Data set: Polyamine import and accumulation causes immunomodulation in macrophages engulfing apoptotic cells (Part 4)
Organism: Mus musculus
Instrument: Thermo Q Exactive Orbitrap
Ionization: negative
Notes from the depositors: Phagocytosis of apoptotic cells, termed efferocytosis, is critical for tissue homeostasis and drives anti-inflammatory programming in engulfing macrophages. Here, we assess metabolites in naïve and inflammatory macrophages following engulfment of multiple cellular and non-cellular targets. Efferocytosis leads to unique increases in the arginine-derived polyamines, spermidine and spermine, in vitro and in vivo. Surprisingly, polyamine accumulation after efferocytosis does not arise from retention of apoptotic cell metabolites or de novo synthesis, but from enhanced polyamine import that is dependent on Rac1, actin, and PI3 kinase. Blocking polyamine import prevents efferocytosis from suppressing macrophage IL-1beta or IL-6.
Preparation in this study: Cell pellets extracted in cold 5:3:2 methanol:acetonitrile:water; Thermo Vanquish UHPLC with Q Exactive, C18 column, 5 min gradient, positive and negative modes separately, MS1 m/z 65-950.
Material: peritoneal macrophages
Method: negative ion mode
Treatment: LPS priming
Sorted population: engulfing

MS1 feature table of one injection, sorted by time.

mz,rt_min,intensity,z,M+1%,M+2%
129.018,1.88,2.0e4,-,-,-
106.043,1.88,2.0e4,-,-,-
103.002,1.88,1.9e4,-,-,-
159.938,1.88,1.9e4,-,-,-
135.970,1.88,1.8e4,-,-,-
112.988,1.88,1.8e4,-,-,-
139.039,1.88,1.7e4,-,-,-
580.361,1.88,1.6e4,-,-,-
222.955,1.88,1.5e4,-,-,-
597.304,1.89,7.4e4,1,23,-
407.280,1.89,6.2e4,-,-,-
111.007,1.89,5.3e4,-,-,-
236.971,1.89,3.9e4,-,-,-
132.867,1.89,3.6e4,-,-,-
187.009,1.89,3.4e4,-,-,-
256.959,1.89,2.2e4,-,-,-
123.044,1.89,2.2e4,-,-,-
207.942,1.89,2.0e4,-,-,-
88.011,1.89,1.9e4,-,-,-
136.039,1.89,1.5e4,-,-,-
347.153,1.89,1.5e4,-,-,-
138.018,1.90,1.1e5,-,-,-
353.200,1.90,9.1e4,-,-,-
234.975,1.90,9.0e4,-,-,-
337.184,1.90,7.1e4,1,20,-
482.253,1.90,3.9e4,2,89,-
118.931,1.90,3.3e4,-,-,-
127.896,1.90,3.3e4,-,-,-
221.957,1.90,3.1e4,-,-,-
393.158,1.90,2.8e4,-,-,-
147.945,1.90,2.7e4,-,-,-
305.032,1.90,2.5e4,-,-,-
522.283,1.90,1.9e4,-,-,-
146.907,1.90,1.5e4,-,-,-
393.171,1.90,1.4e5,1,20,-
183.010,1.90,9.4e4,-,-,-
160.934,1.90,5.5e4,-,-,-
135.944,1.90,5.4e4,-,-,-
208.104,1.90,4.5e4,-,-,-
81.296,1.90,2.2e4,-,-,-
